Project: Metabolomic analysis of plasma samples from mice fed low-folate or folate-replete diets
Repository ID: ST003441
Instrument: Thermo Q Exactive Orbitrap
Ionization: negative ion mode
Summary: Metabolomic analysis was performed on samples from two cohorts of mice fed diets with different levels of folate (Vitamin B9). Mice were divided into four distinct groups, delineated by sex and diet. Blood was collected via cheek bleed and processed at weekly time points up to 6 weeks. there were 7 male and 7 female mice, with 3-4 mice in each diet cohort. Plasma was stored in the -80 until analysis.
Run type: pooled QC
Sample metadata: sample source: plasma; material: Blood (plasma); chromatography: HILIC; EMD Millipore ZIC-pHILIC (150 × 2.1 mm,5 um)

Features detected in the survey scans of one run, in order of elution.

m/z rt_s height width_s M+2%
463.985 519 7.1e4 6 -
199.955 519 6.4e4 7 -
995.020 519 6.2e4 10 -
238.022 519 5.6e4 7 -
330.084 519 5.0e4 7 -
368.994 519 4.8e4 7 -
145.062 519 4.6e4 10 -
213.078 519 4.1e4 12 -
438.985 520 2.8e5 12 -
96.922 520 1.9e5 12 -
406.903 520 1.5e5 12 -
387.005 520 1.2e5 8 -
986.914 520 9.9e4 21 -
873.415 520 6.1e4 6 -
421.931 520 6.0e4 12 -
114.020 520 5.7e4 14 -
384.972 520 5.5e4 15 -
189.089 521 2.0e5 10 -
101.024 521 2.0e5 10 -
265.020 521 1.7e5 10 -
792.537 521 1.4e5 19 -
987.024 521 1.4e5 14 -
548.060 521 1.0e5 13 -
310.903 521 1.0e5 10 -
284.126 521 7.0e4 17 -
370.988 521 7.0e4 7 -
290.906 521 6.9e4 9 -
346.880 521 4.0e4 7 -
146.867 522 3.1e5 14 -
144.870 522 2.8e5 14 -
148.864 522 1.2e5 10 -
289.909 522 9.1e4 12 -
994.796 522 8.7e4 8 -
437.989 522 8.0e4 8 -
134.884 522 7.5e4 8 -
223.009 522 7.1e4 6 -
822.567 522 6.6e4 8 -
366.887 522 6.5e4 9 -
285.062 524 2.8e5 10 -
71.014 524 2.4e5 6 -
290.089 524 1.8e5 7 -
105.019 524 1.6e5 15 -
990.800 524 1.5e5 7 -
108.902 524 1.3e5 16 -
363.004 524 1.2e5 12 -
346.892 524 1.0e5 8 -
285.115 524 1.0e5 8 -
402.087 524 8.0e4 10 -
995.129 524 7.2e4 8 -
241.030 524 7.1e4 8 -
206.104 524 6.7e4 7 -
370.870 524 5.5e4 8 -
470.084 525 4.5e5 9 -
117.020 525 3.3e5 16 -
506.060 525 3.2e5 10 -
403.083 525 2.5e5 10 -
130.051 525 2.2e5 10 -
233.044 525 1.8e5 10 -
549.057 525 1.7e5 13 -
116.035 525 1.5e5 16 -
88.004 525 1.4e5 13 -
313.057 525 1.2e5 8 -
110.899 525 9.6e4 8 -
102.020 525 6.5e4 24 -
210.843 525 6.4e4 14 -
236.078 525 6.3e4 12 -
168.990 525 3.7e4 14 -
160.062 526 2.4e5 12 -
275.054 526 1.5e5 16 -
187.098 526 1.1e5 20 -
142.051 526 1.0e5 25 -
270.798 526 9.1e4 15 -
342.132 526 8.7e4 12 -
144.067 526 6.4e4 8 -
405.080 526 6.0e4 8 -
127.015 526 5.4e4 24 -
379.070 527 3.6e5 18 -
308.099 527 2.8e5 15 -
378.074 527 1.1e5 18 -
887.721 527 1.0e5 17 -
217.114 527 9.9e4 10 -
135.895 527 8.8e4 9 -
202.073 527 7.5e4 10 -
485.021 527 6.4e4 7 -
146.025 527 6.3e4 297 -
282.253 527 5.9e4 22 -
303.121 527 5.8e4 17 -
110.025 527 5.2e4 27 -
260.981 528 4.5e5 9 -
174.829 528 3.9e5 6 -
217.019 528 3.1e5 10 -
425.065 528 3.0e5 9 -
138.860 528 2.5e5 18 -
304.017 528 1.4e5 19 -
427.062 528 1.1e5 7 -
164.072 528 8.9e4 30 -
213.972 528 8.1e4 7 -
217.118 528 6.4e4 9 -
185.082 528 6.4e4 63 -
216.945 528 6.1e4 34 -
404.086 528 5.0e4 9 -
136.892 529 2.2e5 8 -
78.919 529 2.2e5 8 -
215.056 529 1.1e5 18 -
211.974 529 8.6e4 5 -
483.024 529 7.8e4 8 -
215.069 529 7.1e4 29 -
424.069 529 6.8e4 10 -
183.103 529 6.8e4 8 -
269.213 529 6.0e4 20 -
184.062 529 4.9e4 20 -
139.052 529 4.1e4 8 -
193.816 529 4.1e4 9 -
80.965 530 3.3e5 401 -
305.105 530 1.2e5 8 -
201.802 530 9.6e4 17 -
888.222 530 6.9e4 8 -
295.229 530 5.4e4 23 -
306.101 532 3.3e5 12 -
212.021 532 2.0e5 21 -
284.268 532 7.1e4 35 -
468.154 532 6.9e4 14 -
214.019 532 6.2e4 14 -
74.025 533 1.3e5 14 -
176.010 533 1.0e5 6 -
350.032 533 6.4e4 8 -
253.915 533 5.5e4 6 -
322.083 534 2.2e5 17 -
215.013 534 8.5e4 12 -
166.052 534 7.2e4 8 -
375.155 534 5.9e4 6 -
154.113 534 5.3e4 13 -
480.122 534 5.1e4 7 -
155.071 534 4.7e4 7 -
393.103 535 8.1e4 25 -
136.052 535 8.1e4 6 -
342.112 535 6.2e4 13 -
178.816 535 5.3e4 10 -
427.127 535 5.0e4 10 -
85.010 535 4.2e4 18 -
125.900 536 3.1e5 9 -
162.071 536 2.8e5 16 -
226.049 536 2.7e5 9 -
411.166 536 1.7e5 10 -
159.067 536 1.2e5 28 -
303.125 536 9.6e4 10 -
118.080 536 8.9e4 15 -
445.125 536 7.9e4 6 -
155.108 536 6.4e4 18 -
100.041 536 3.6e4 14 -
328.117 537 3.6e5 12 -
316.117 537 2.5e5 10 -
155.060 537 1.9e5 13 -
385.117 537 1.8e5 31 -
138.020 537 1.7e5 92 -
137.036 537 1.7e5 17 -
152.996 537 1.6e5 9 -
157.051 537 1.2e5 113 -
110.073 537 1.1e5 17 -
181.028 537 1.1e5 7 -
223.029 537 1.1e5 20 -
343.138 537 1.0e5 24 -
819.562 537 9.8e4 36 -
166.040 537 7.2e4 7 -
201.077 537 5.1e4 63 -
420.177 537 4.9e4 9 -
236.105 537 4.8e4 9 -
334.126 539 2.9e5 21 -
436.160 539 1.2e5 12 -
78.959 539 1.1e5 9 -
331.114 539 6.2e4 7 -
191.068 539 5.5e4 20 -
888.123 539 5.3e4 17 -
127.020 539 5.0e4 8 -
125.001 539 4.0e4 12 -
439.150 540 3.9e5 12 -
283.114 540 3.4e5 9 -
341.151 540 1.6e5 13 -
162.077 540 1.4e5 14 -
189.089 540 1.2e5 13 -
187.062 540 1.1e5 13 -
103.999 540 1.0e5 21 -
152.044 540 1.0e5 14 -
302.102 540 9.6e4 12 -
299.026 540 9.3e4 10 -
171.003 540 6.7e4 13 -
128.997 540 5.9e4 68 -
155.083 540 4.7e4 13 -
125.061 540 4.0e4 20 -
365.151 540 3.9e4 12 -
188.021 541 3.2e5 12 -
177.041 541 2.1e5 14 -
112.052 541 1.1e5 17 -
161.010 541 8.1e4 15 -
479.088 541 7.9e4 10 -
192.989 541 6.6e4 9 -
563.166 541 5.9e4 8 -
112.041 541 5.3e4 52 -
211.098 541 5.0e4 6 -
167.108 541 4.9e4 15 -
95.025 541 4.0e4 6 -
352.094 542 4.6e5 9 -
212.066 542 1.3e5 14 -
190.018 542 1.1e5 12 -
217.072 542 7.6e4 15 -
571.151 542 6.5e4 9 -
848.604 542 5.8e4 12 -
205.036 542 4.7e4 13 -
123.009 542 3.9e4 12 -
92.048 543 2.9e5 10 -
224.066 543 1.1e5 15 -
221.033 543 8.5e4 20 -
520.158 543 7.9e4 16 -
367.069 543 7.9e4 25 -
276.997 543 7.8e4 36 -
214.811 543 6.9e4 16 -
117.056 543 5.6e4 14 -
310.115 544 3.1e5 10 -
176.045 544 1.9e5 21 -
218.807 544 9.1e4 13 -
316.125 544 6.7e4 12 -
120.039 544 4.6e4 12 -
224.013 544 4.5e4 6 -
187.042 544 4.1e4 9 -
125.900 545 3.1e5 13 -
75.009 545 2.0e5 60 -
275.000 545 1.8e5 18 -
227.116 545 1.7e5 14 -
217.019 545 1.4e5 9 -
280.237 545 5.9e4 10 -
144.046 545 5.8e4 13 -
268.104 545 5.7e4 9 -
159.030 545 5.6e4 10 -
116.973 545 5.6e4 10 -
427.061 545 5.4e4 7 -
118.041 545 5.1e4 34 -
115.029 545 4.2e4 13 -
215.019 547 2.1e5 20 -
83.014 547 1.7e5 22 -
220.808 547 1.6e5 14 -
176.826 547 1.0e5 12 -
261.060 547 7.3e4 10 -
544.157 547 7.2e4 14 -
214.948 548 1.8e5 15 -
370.114 548 1.2e5 33 -
216.810 548 1.2e5 13 -
390.145 548 1.1e5 12 -
401.077 548 1.1e5 16 -
217.041 548 1.0e5 9 -
125.018 548 1.0e5 13 -
185.056 548 9.0e4 12 -
215.812 548 7.3e4 21 -
282.253 548 7.1e4 17 -
384.120 548 5.9e4 12 -
220.812 548 4.9e4 5 -
180.067 548 4.9e4 46 -
986.689 548 4.7e4 9 -
424.068 548 4.5e4 15 -
205.072 548 3.8e4 17 -
163.062 549 1.9e5 82 -
239.023 549 1.8e5 22 -
148.992 549 1.5e5 14 -
97.030 549 1.2e5 24 -
303.922 549 9.9e4 7 -
214.073 549 9.1e4 10 -
569.153 549 7.8e4 6 -
91.778 549 6.7e4 32 -
305.919 549 6.6e4 8 -
464.097 549 6.6e4 13 -
222.805 549 6.1e4 8 -
257.034 549 5.9e4 13 -
124.040 549 5.3e4 28 -
132.039 549 4.7e4 8 -
120.997 549 4.3e4 18 -
157.032 549 4.1e4 8 -
300.113 549 4.0e4 10 -
554.160 550 3.6e5 29 -
149.046 550 2.5e5 15 -
99.009 550 1.8e5 12 -
205.053 550 1.5e5 24 -
347.076 550 1.3e5 13 -
307.085 550 1.3e5 10 -
72.993 550 1.3e5 14 -
257.820 550 1.2e5 8 -
215.051 550 1.1e5 13 -
255.823 550 9.7e4 8 -
284.033 550 9.0e4 20 -
339.899 550 7.6e4 6 -
245.115 550 6.5e4 8 -
127.021 550 6.1e4 13 -
204.056 550 5.2e4 23 -
381.103 550 5.2e4 9 -
215.093 550 5.0e4 18 -
235.041 550 4.2e4 13 -
112.017 550 3.5e4 8 -
125.025 551 2.3e5 23 -
314.100 551 1.6e5 12 -
141.017 551 1.4e5 16 -
218.811 551 1.1e5 16 -
269.088 551 8.7e4 16 -
285.027 551 7.9e4 15 -
366.134 551 6.8e4 12 -
367.291 551 6.7e4 30 -
324.119 551 6.3e4 8 -
462.097 551 6.1e4 21 -
215.011 551 5.5e4 18 -
297.244 551 5.1e4 15 -
256.990 551 5.0e4 14 -
370.988 551 4.4e4 10 -
490.978 551 4.0e4 10 -
302.136 552 4.5e5 13 -
444.087 552 3.1e5 28 -
463.094 552 2.4e5 20 -
118.981 552 1.8e5 16 -
153.017 552 1.4e5 15 -
147.066 552 1.2e5 6 -
278.982 552 1.0e5 21 -
109.041 552 1.0e5 13 -
221.013 552 9.2e4 15 -
105.019 552 7.3e4 23 -
249.150 552 7.0e4 51 -
127.040 552 6.1e4 31 -
113.061 552 5.2e4 8 -
794.231 552 5.0e4 10 -
145.055 554 1.9e5 5 -
139.985 554 1.3e5 22 -
265.148 554 8.1e4 31 -
633.135 554 8.0e4 13 -
523.061 554 7.4e4 8 -
470.083 554 7.0e4 21 -
378.074 554 6.2e4 14 -
173.082 554 5.9e4 16 -
126.056 554 4.5e4 6 -
203.021 555 3.1e5 8 -
535.157 555 2.8e5 8 -
239.065 555 2.8e5 10 -
73.030 555 2.0e5 30 -
322.114 555 1.6e5 8 -
427.073 555 1.1e5 29 -
227.104 555 1.0e5 13 -
294.014 555 7.5e4 39 -
213.050 555 6.8e4 10 -
247.130 555 6.7e4 10 -
360.012 556 4.3e5 10 -
145.068 556 3.4e5 13 -
367.082 556 3.2e5 15 -
187.109 556 2.1e5 8 -
288.076 556 1.9e5 9 -
403.103 556 1.8e5 8 -
549.057 556 1.7e5 8 -
238.109 556 1.6e5 7 -
162.049 556 1.4e5 20 -
363.004 556 1.2e5 14 -
157.087 556 1.2e5 89 -
438.985 556 1.2e5 12 -
534.160 556 9.4e4 7 -
189.077 556 9.3e4 9 -
503.147 556 8.4e4 8 -
183.018 556 7.0e4 12 -
548.060 556 6.4e4 20 -
334.106 556 6.2e4 5 -
145.042 556 5.3e4 10 -
211.098 556 5.2e4 60 -
229.072 556 4.8e4 25 -
356.150 557 2.9e5 9 -
108.013 557 2.6e5 9 -
187.073 557 2.4e5 10 -
495.164 557 2.3e5 8 -
142.999 557 2.0e5 7 -
385.093 557 1.9e5 8 -
130.088 557 1.8e5 43 -
300.121 557 1.7e5 13 -
329.088 557 1.5e5 8 -
333.112 557 1.4e5 8 -
227.065 557 1.4e5 9 -
238.987 557 1.1e5 15 -
231.099 557 8.8e4 25 -
494.167 557 7.5e4 7 -
265.020 557 7.5e4 25 -
101.072 557 6.9e4 10 -
315.102 557 6.9e4 6 -
185.155 557 6.8e4 77 -
180.088 557 4.8e4 7 -
417.189 557 4.0e4 20 -
159.078 557 3.6e4 12 -
181.029 558 4.4e5 12 -
481.165 558 3.6e5 7 -
125.036 558 2.5e5 14 -
459.170 558 1.5e5 7 -
205.018 558 1.2e5 7 -
140.072 558 1.1e5 73 -
281.028 558 1.1e5 12 -
276.064 558 9.7e4 8 -
242.052 558 8.8e4 14 -
475.148 558 8.5e4 7 -
261.055 558 7.8e4 8 -
286.912 558 7.4e4 8 -
123.057 558 6.8e4 131 -
848.605 558 6.1e4 95 -
110.025 558 5.9e4 14 -
